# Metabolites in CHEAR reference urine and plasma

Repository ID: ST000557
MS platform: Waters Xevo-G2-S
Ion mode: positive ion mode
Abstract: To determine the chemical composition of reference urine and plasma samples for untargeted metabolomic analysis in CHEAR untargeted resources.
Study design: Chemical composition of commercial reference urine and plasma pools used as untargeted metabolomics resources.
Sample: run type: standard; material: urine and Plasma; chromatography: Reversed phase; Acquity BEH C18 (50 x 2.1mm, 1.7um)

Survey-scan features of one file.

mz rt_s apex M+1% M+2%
301.091 429 3.7e2 - -
360.060 430 1.4e3 - -
362.060 430 7.5e2 - -
679.297 430 7.1e2 - -
644.256 430 3.5e2 - -
679.230 431 1.2e3 - -
679.222 432 8.0e2 - -
679.329 432 3.5e2 - -
315.145 432 3.5e2 - -
680.257 433 1.2e3 - -
150.057 433 6.7e2 - -
338.138 433 6.0e2 - -
344.164 433 5.4e2 - -
651.256 433 3.9e2 - -
150.076 433 3.7e2 - -
301.143 435 2.4e3 - -
339.114 435 8.2e2 - -
149.061 436 5.0e4 - -
707.315 436 5.2e2 - -
360.197 436 3.3e2 - -
219.061 437 5.0e2 - -
144.985 437 4.0e2 - -
105.039 438 9.4e2 - -
301.062 438 4.2e2 - -
301.076 439 1.0e3 - -
353.081 440 1.1e3 - -
343.135 440 6.4e2 - -
342.268 440 5.1e2 - -
315.127 441 2.0e3 - -
339.111 441 7.5e2 - -
654.392 441 6.0e2 - -
280.314 441 3.4e2 - -
679.277 442 9.8e2 - -
123.054 442 5.0e2 - -
651.189 442 4.2e2 - -
281.107 443 5.0e2 - -
644.242 443 3.6e2 - -
303.234 444 1.2e3 18 -
343.182 444 5.3e2 - -
680.234 444 3.7e2 - -
194.120 444 3.6e2 - -
473.286 445 2.0e3 14 5
651.226 445 1.5e3 - -
679.221 445 5.8e2 - -
332.148 445 5.7e2 - -
119.072 445 4.6e2 - -
490.314 445 3.9e2 - -
298.229 446 3.2e3 - -
473.312 446 6.3e2 - -
473.262 446 4.2e2 - -
590.405 446 4.0e2 - -
458.352 448 1.7e3 - -
287.239 448 1.6e3 - -
615.198 448 7.2e2 41 -
546.377 448 3.8e2 - -
547.410 448 3.5e2 - -
337.276 448 3.4e2 - -
305.246 449 2.2e3 15 -
343.167 449 1.1e3 - -
502.368 449 9.5e2 - -
414.330 449 6.9e2 - -
458.341 450 1.0e3 16 -
679.293 450 6.7e2 - -
118.087 450 4.3e2 - -
144.982 450 3.7e2 - -
651.202 451 9.2e2 - -
315.112 451 8.9e2 - -
546.407 451 5.3e2 - -
353.092 452 8.8e2 - -
327.235 452 4.4e2 - -
337.291 452 3.5e2 - -
150.066 453 1.8e3 10 -
615.187 454 9.3e2 - -
337.259 454 8.6e2 - -
301.066 455 8.8e2 - -
280.316 456 5.4e3 - -
557.166 456 9.4e2 - -
339.113 456 8.4e2 - -
851.209 456 5.0e2 - -
644.234 456 4.5e2 - -
263.098 457 2.3e6 - -
263.307 457 1.3e6 - -
264.101 457 8.9e5 - -
263.514 457 7.8e5 - -
264.308 457 5.9e5 - -
263.894 457 5.9e5 - -
263.468 457 5.2e5 - -
264.510 457 4.1e5 - -
263.679 457 3.9e5 - -
279.094 457 3.0e5 18 -
263.696 457 2.9e5 - -
263.722 457 2.8e5 - -
265.108 457 1.9e5 - -
587.111 457 1.2e5 13 27
279.308 457 1.1e5 - -
183.037 457 7.5e4 - -
372.097 457 4.1e4 13 -
279.522 457 1.8e4 - -
587.421 457 1.8e4 4 4
152.064 457 5.9e3 - -
181.023 457 5.1e3 - -
301.078 457 4.7e3 8 -
157.023 457 2.2e3 - -
615.196 457 2.0e3 - -
192.081 457 1.3e3 - -
579.162 457 1.1e3 - -
143.064 457 1.1e3 - -
616.191 457 6.2e2 - -
366.046 457 6.1e2 - -
557.215 457 5.9e2 - -
153.071 457 5.2e2 - -
631.082 457 4.5e2 - -
219.062 458 1.4e3 - -
557.188 458 9.2e2 55 -
473.280 458 7.1e2 - -
589.437 458 6.3e2 - -
850.221 458 6.2e2 - -
849.264 458 4.8e2 - -
633.097 458 3.9e2 - -
588.155 459 1.6e3 - -
849.162 459 5.9e2 - -
850.182 459 5.1e2 - -
849.207 460 1.4e3 51 66
353.076 460 1.1e3 - -
849.243 460 5.3e2 - -
852.208 460 4.9e2 - -
440.335 460 3.7e2 - -
475.305 461 8.2e2 - -
475.283 462 4.2e2 - -
679.213 462 4.1e2 - -
301.061 462 3.4e2 - -
366.167 463 6.4e2 - -
275.097 463 4.5e2 - -
150.076 463 3.7e2 - -
221.018 463 3.5e2 - -
679.265 464 1.1e3 35 -
679.234 464 9.0e2 - -
303.128 464 4.9e2 - -
679.301 464 4.1e2 - -
332.157 464 3.6e2 - -
365.382 465 7.9e3 - -
163.241 465 2.2e3 - -
275.093 465 5.6e2 - -
315.141 465 5.3e2 - -
149.061 466 5.2e4 - -
366.140 466 6.8e3 7 -
366.053 466 1.8e3 - -
312.253 466 1.1e3 - -
123.043 466 9.0e2 - -
143.060 466 7.2e2 - -
353.064 466 6.1e2 - -
381.126 466 4.7e2 - -
164.093 466 4.0e2 - -
343.156 467 1.7e3 - -
343.183 467 5.0e2 - -
301.074 467 4.9e2 - -
303.121 467 4.7e2 - -
680.248 467 4.6e2 - -
118.203 467 3.8e2 - -
587.086 468 5.9e2 - -
651.197 469 5.9e2 - -
680.289 469 3.6e2 - -
366.046 470 1.2e3 - -
143.064 470 8.8e2 - -
326.266 471 4.2e2 - -
367.150 471 4.0e2 - -
316.129 471 3.8e2 - -
366.064 472 5.9e2 - -
707.298 472 5.5e2 50 -
337.260 473 1.0e3 - -
150.058 473 6.8e2 - -
680.270 473 6.7e2 - -
301.083 473 4.5e2 - -
365.089 473 3.4e2 - -
353.082 474 1.3e3 - -
343.159 475 1.7e3 - -
338.251 475 4.2e2 - -
337.105 476 1.5e5 5 -
337.341 476 4.0e4 - -
337.576 476 3.9e3 - -
315.128 476 2.2e3 - -
160.080 476 9.3e2 - -
381.110 476 7.6e2 - -
680.252 476 6.2e2 - -
381.115 477 9.5e2 - -
652.211 477 4.6e2 - -
367.140 479 5.1e2 - -
